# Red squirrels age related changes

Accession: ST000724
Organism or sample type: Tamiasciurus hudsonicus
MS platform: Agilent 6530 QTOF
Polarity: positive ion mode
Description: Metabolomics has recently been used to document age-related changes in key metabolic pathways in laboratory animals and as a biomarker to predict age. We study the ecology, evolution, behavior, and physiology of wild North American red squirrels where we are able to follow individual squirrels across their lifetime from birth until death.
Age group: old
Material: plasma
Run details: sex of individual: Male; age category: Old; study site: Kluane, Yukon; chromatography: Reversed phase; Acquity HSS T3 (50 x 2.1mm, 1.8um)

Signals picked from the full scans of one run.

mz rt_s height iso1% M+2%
233.152 935 1.0e4 15 -
382.260 936 9.3e3 28 -
751.439 936 3.7e3 56 -
194.119 936 7.0e3 - -
347.223 937 1.6e4 26 10
391.213 937 3.5e3 32 -
321.242 937 8.0e3 - -
303.232 937 5.4e3 - -
497.275 937 5.2e3 34 11
235.134 937 3.6e3 - -
537.267 938 1.5e4 32 10
553.237 938 4.6e3 - -
369.201 938 3.8e3 25 -
315.136 938 2.7e3 - -
140.993 940 2.9e3 - -
139.966 941 3.0e3 - -
545.302 941 2.7e3 - -
361.204 942 4.6e3 31 -
251.129 943 4.8e3 - -
276.114 943 3.7e3 31 -
551.221 943 5.6e3 32 -
251.127 943 5.3e3 - -
461.254 943 3.8e3 - -
480.269 943 2.7e3 - -
567.192 944 3.2e3 38 -
491.231 944 2.6e3 - -
292.227 944 2.9e3 - -
149.004 944 2.7e3 - -
381.155 946 4.7e3 - -
287.202 946 3.3e3 - -
347.222 946 1.8e4 24 -
329.212 946 1.4e4 23 10
262.184 946 4.0e3 - -
751.439 947 1.6e4 49 17
465.168 947 4.5e3 32 -
382.259 947 1.8e4 27 -
202.125 947 6.5e3 - -
385.222 947 5.2e3 29 -
222.607 947 2.7e3 - -
449.187 948 4.8e3 33 -
425.216 948 4.0e3 - -
315.138 949 5.0e3 - -
411.204 949 2.7e3 - -
510.328 949 4.2e3 - -
177.163 950 3.5e3 17 -
168.983 950 2.9e3 - -
235.164 951 1.1e4 - -
143.995 951 2.7e3 - -
495.259 952 8.1e3 34 -
321.242 954 5.5e3 29 -
461.254 954 4.4e3 - -
553.234 954 4.3e3 39 -
211.132 954 4.0e3 - -
537.268 955 1.7e4 30 -
497.275 955 4.7e3 34 -
257.158 956 6.4e3 16 -
335.223 956 9.6e3 23 -
533.237 956 7.0e3 37 -
143.960 957 6.6e3 - -
247.137 957 3.1e3 - -
365.233 958 1.0e4 27 -
305.175 958 4.2e3 - -
382.258 959 6.7e3 32 -
237.151 959 3.4e3 - -
713.300 960 2.7e3 40 -
713.294 961 2.7e3 40 -
285.221 961 3.5e3 30 -
279.623 961 3.4e3 - -
509.354 961 3.1e3 37 -
475.235 962 3.0e3 36 -
515.273 962 2.6e3 - -
385.200 962 8.1e3 20 -
228.161 962 6.9e3 - -
363.218 962 5.8e3 - -
250.142 963 6.2e3 - -
225.148 963 3.4e3 - -
133.558 963 8.7e3 - -
319.225 963 3.6e3 - -
564.336 963 3.4e3 36 -
271.086 964 1.3e4 - -
209.116 964 1.3e4 12 -
206.108 964 3.3e3 29 -
266.108 964 3.0e3 - -
57.071 964 2.8e3 - -
211.132 964 7.0e3 - -
419.241 964 6.2e3 - -
353.162 964 6.2e3 - -
282.082 964 5.0e3 19 -
245.115 964 4.8e3 - -
272.079 964 4.3e3 - -
287.237 965 1.0e4 21 -
521.272 965 9.6e3 - -
269.226 965 3.4e3 - -
251.131 965 3.2e3 - -
295.189 965 8.6e3 20 -
437.217 967 3.1e3 31 -
255.165 967 9.7e3 14 -
201.148 967 5.9e3 16 -
183.138 967 3.7e3 - -
307.157 967 3.1e3 - -
385.218 970 3.7e3 25 -
207.137 970 3.3e3 - -
303.128 970 3.2e3 - -
317.211 970 2.8e3 30 -
197.154 970 1.1e4 - -
215.165 970 9.9e3 15 -
165.128 970 4.9e3 - -
209.119 970 2.7e3 - -
520.235 971 3.5e3 - -
281.173 972 1.0e4 - -
492.318 972 3.5e3 - -
477.249 972 1.7e4 28 -
301.217 972 1.6e4 24 -
274.185 972 1.1e4 25 -
551.221 972 7.8e3 33 -
433.259 972 6.3e3 28 -
289.218 972 5.8e3 27 -
459.239 972 4.8e3 - -
567.197 972 4.1e3 28 -
269.227 973 1.6e4 23 -
553.299 973 1.3e4 30 -
513.271 973 9.9e3 37 24
481.280 973 9.0e3 37 9
287.237 973 8.5e3 24 -
445.258 973 7.8e3 - -
495.260 973 7.0e3 - -
451.196 973 4.8e3 32 -
271.240 973 3.9e3 22 -
503.260 973 3.8e3 42 -
260.119 973 3.4e3 27 -
446.256 973 3.3e3 - -
548.343 973 3.2e3 - -
235.166 973 3.4e3 - -
451.259 973 2.7e3 - -
693.274 976 4.1e3 42 19
348.274 977 6.9e3 - -
426.284 977 4.2e3 - -
531.226 977 3.6e3 - -
385.223 978 3.8e3 - -
425.217 978 5.1e3 - -
250.178 979 1.1e4 20 -
215.164 980 8.5e3 17 -
335.223 980 2.6e3 32 -
183.138 981 6.0e3 18 -
421.274 982 1.2e4 33 9
403.261 982 5.4e3 33 -
183.080 982 3.2e3 - -
515.297 982 1.5e4 36 8
235.166 983 3.7e3 - -
777.695 984 8.3e3 18 -
713.300 984 4.0e3 - -
264.157 984 2.9e3 - -
299.201 985 5.1e3 - -
533.238 985 5.0e3 - -
475.235 985 3.7e3 37 -
242.175 985 2.8e3 - -
186.983 988 2.7e3 - -
305.246 989 3.6e3 - -
239.163 989 3.3e3 - -
455.191 990 7.5e3 24 -
363.251 990 3.5e3 - -
517.243 990 2.9e3 35 -
193.122 995 2.9e3 - -
225.196 995 5.3e3 21 -
143.961 996 7.0e3 - -
293.175 996 3.7e3 - -
221.117 997 5.8e3 13 -
921.672 998 7.2e3 221 -
418.224 998 2.8e3 - -
404.209 999 1.1e4 31 8
330.265 999 4.6e3 - -
921.337 999 4.9e3 - -
533.228 1001 3.0e3 - -
439.198 1001 5.4e3 26 -
459.240 1002 1.4e4 32 -
441.230 1002 5.7e3 31 -
223.168 1002 5.4e3 - -
530.300 1002 5.1e3 37 15
283.204 1002 1.5e4 24 8
170.079 1002 2.8e3 17 -
551.221 1002 2.6e3 31 -
237.183 1003 1.4e4 18 -
318.228 1003 9.8e3 - -
265.185 1003 6.1e3 - -
339.156 1003 4.3e3 - -
284.206 1003 3.3e3 - -
319.228 1003 3.1e3 - -
253.143 1004 9.3e3 14 -
213.150 1005 4.1e3 22 -
337.238 1005 6.3e3 25 -
356.222 1005 3.8e3 - -
209.118 1006 6.1e3 17 -
401.248 1006 1.6e4 25 10
389.231 1006 5.2e3 33 -
191.107 1006 3.6e3 - -
271.090 1007 3.4e3 - -
277.144 1007 2.9e3 - -
387.214 1008 2.9e3 24 -
251.165 1008 2.7e3 - -
295.189 1009 1.1e4 19 7
143.993 1009 2.7e3 - -
661.355 1010 3.4e3 42 10
603.355 1010 2.6e3 51 -
342.264 1011 5.3e3 - -
239.164 1012 3.4e3 - -
279.158 1013 1.4e4 18 -
231.139 1013 3.3e3 17 -
680.005 1013 2.8e3 120 -
497.288 1013 7.9e3 32 -
257.174 1013 4.4e3 - -
257.116 1013 2.7e3 24 -
271.132 1014 4.3e3 - -
113.964 1014 4.2e3 - -
531.221 1014 2.9e3 - -
235.132 1014 1.4e4 17 -
477.249 1014 1.2e4 30 -
143.963 1015 6.6e3 - -
517.242 1015 5.1e3 29 -
357.204 1015 4.8e3 23 -
157.086 1015 3.5e3 - -
317.212 1015 7.3e3 - -
493.245 1015 2.9e3 32 -
533.240 1016 5.0e3 26 -
287.202 1016 3.6e3 25 -
329.190 1016 3.7e3 - -
288.290 1018 7.8e3 19 -
349.236 1018 3.1e3 24 -
118.086 1018 2.7e3 - -
303.231 1019 5.3e3 31 -
353.230 1019 2.7e3 - -
321.242 1019 7.2e3 25 -
309.176 1020 3.5e3 - -
327.181 1021 1.6e4 - -
192.073 1021 1.5e4 - -
399.110 1021 8.6e3 21 -
429.145 1021 6.4e3 27 -
398.104 1021 5.9e3 - -
151.148 1021 5.1e3 13 -
345.196 1021 3.7e3 25 -
401.115 1021 3.4e3 18 37
125.133 1021 6.4e3 - -
383.145 1021 4.4e3 23 -
95.086 1021 3.6e3 - -
371.172 1023 3.2e3 - -
288.201 1023 7.7e3 - -
331.180 1024 3.7e3 - -
337.238 1025 1.3e4 22 -
359.221 1025 3.8e3 26 -
329.129 1026 1.6e4 19 -
162.579 1026 1.1e4 25 -
142.065 1026 7.4e3 - -
511.324 1026 6.1e3 27 -
342.264 1026 4.1e3 - -
437.216 1027 4.7e3 25 -
262.202 1027 3.2e3 - -
287.222 1027 5.7e3 - -
461.254 1027 4.0e3 33 -
235.133 1028 1.5e4 16 -
309.204 1028 1.4e4 20 -
519.256 1028 2.8e3 - -
289.142 1028 1.5e4 19 -
363.213 1028 2.9e3 - -
502.248 1028 2.8e3 39 -
257.172 1030 3.7e3 23 -
233.152 1030 4.2e3 19 -
274.275 1031 1.1e4 20 -
384.274 1031 3.5e3 31 -
259.095 1033 8.7e3 19 -
143.961 1033 7.1e3 - -
369.204 1033 5.3e3 32 -
299.200 1033 2.6e3 - -
357.136 1035 4.2e3 23 -
239.161 1035 3.8e3 - -
303.218 1035 9.4e3 23 -
341.167 1035 8.9e3 20 -
239.163 1035 3.8e3 - -
199.169 1035 2.6e3 - -
443.235 1036 4.4e3 39 -
211.135 1036 2.9e3 - -
309.172 1037 6.2e3 - -
207.136 1037 3.7e3 - -
185.153 1037 2.9e3 - -
272.259 1038 2.7e3 - -
186.985 1038 2.8e3 - -
193.123 1039 3.0e3 - -
318.301 1040 2.8e3 - -
501.247 1041 2.9e3 42 34
516.264 1041 2.7e3 - -
371.186 1041 3.6e3 - -
96.962 1042 3.7e3 - -
307.188 1042 3.0e3 29 -
349.204 1043 4.1e3 - -
213.151 1043 5.1e3 - -
263.160 1043 2.8e3 - -
250.120 1045 1.1e4 - -
373.200 1045 3.8e3 - -
351.217 1045 3.1e3 - -
259.168 1045 2.8e3 - -
521.272 1046 3.0e3 35 -
343.178 1047 4.5e3 - -
383.171 1047 4.5e3 24 -
329.212 1047 2.8e3 - -
167.013 1048 5.4e3 - -
283.175 1048 7.0e3 - -
810.583 1048 3.4e3 73 -
311.187 1049 1.7e4 20 7
230.248 1049 9.6e3 18 -
168.983 1049 3.0e3 - -
289.142 1049 4.7e3 - -
267.162 1049 3.9e3 - -
810.832 1049 3.5e3 - -
158.008 1049 2.7e3 - -
349.237 1050 5.8e3 24 -
547.253 1050 3.9e3 41 -
273.105 1051 3.7e3 - -
217.085 1052 4.3e3 - -
158.055 1053 1.2e4 18 -
149.060 1053 9.5e3 16 -
309.202 1053 4.5e3 22 -
341.231 1053 4.3e3 28 -
234.591 1053 3.5e3 - -
303.232 1053 1.4e4 24 7
279.055 1053 5.0e3 19 -
193.123 1053 3.0e3 - -
480.242 1053 3.0e3 - -
128.988 1055 6.3e3 - -
142.965 1055 4.8e3 - -
277.180 1056 4.8e3 21 -
290.269 1056 1.6e4 23 -
375.249 1056 3.5e3 - -
274.275 1057 5.6e3 - -
430.317 1057 2.8e3 - -
307.164 1058 2.6e3 - -
271.227 1059 1.2e4 - -
253.216 1059 7.1e3 20 -
289.237 1059 3.0e3 - -
327.189 1059 2.7e3 18 -
405.238 1060 3.8e3 - -
334.296 1060 4.8e3 - -
409.164 1060 4.4e3 24 -
129.983 1061 2.8e3 - -
126.977 1062 9.3e3 - -
265.146 1062 3.9e3 - -
116.986 1062 3.6e3 - -
237.150 1062 3.3e3 - -
535.252 1063 4.2e3 36 -
303.230 1063 3.2e3 - -
172.170 1063 9.4e3 15 -
235.168 1063 3.2e3 - -
495.258 1063 2.9e3 - -
213.150 1064 5.2e3 17 -
437.197 1064 3.3e3 - -
383.186 1064 4.4e3 - -
167.142 1064 2.9e3 - -
361.203 1064 2.8e3 34 -
253.143 1065 1.1e4 - -
461.255 1065 8.7e3 37 -
519.258 1065 6.1e3 31 12
249.182 1065 3.7e3 - -
242.177 1065 2.8e3 - -
185.153 1065 2.6e3 - -
339.186 1065 2.7e3 - -
329.212 1066 1.1e4 29 -
405.229 1066 3.2e3 31 -
369.205 1066 1.1e4 29 -
158.998 1067 1.1e4 - -
233.119 1067 5.2e3 - -
287.127 1068 7.8e3 19 -
300.200 1068 4.5e3 - -
237.150 1069 3.1e3 - -
186.985 1070 2.8e3 - -
527.286 1071 1.5e4 30 8
267.160 1071 1.1e4 11 -
295.192 1071 9.9e3 - -
317.179 1071 5.6e3 - -
581.206 1071 3.7e3 32 -
283.123 1071 6.8e3 30 -
289.143 1071 3.5e3 - -
565.237 1071 3.4e3 40 -
611.240 1071 3.2e3 - -
430.318 1071 2.6e3 - -
421.275 1072 1.0e4 31 -
353.244 1072 4.7e3 - -
140.993 1072 2.8e3 - -
123.004 1072 2.8e3 - -
515.299 1072 1.2e4 31 -
230.249 1072 4.1e3 - -
403.263 1072 3.5e3 44 -
410.291 1073 8.5e3 30 -
677.351 1073 3.4e3 42 16
256.077 1075 3.5e3 - -
171.138 1075 6.8e3 13 -
266.085 1075 4.1e3 - -
275.164 1075 2.6e3 - -
519.257 1076 5.6e3 37 18
461.255 1076 4.8e3 36 -
153.128 1076 4.5e3 16 -
225.146 1076 2.8e3 - -
479.266 1076 3.0e3 - -
834.059 1077 5.0e3 81 -
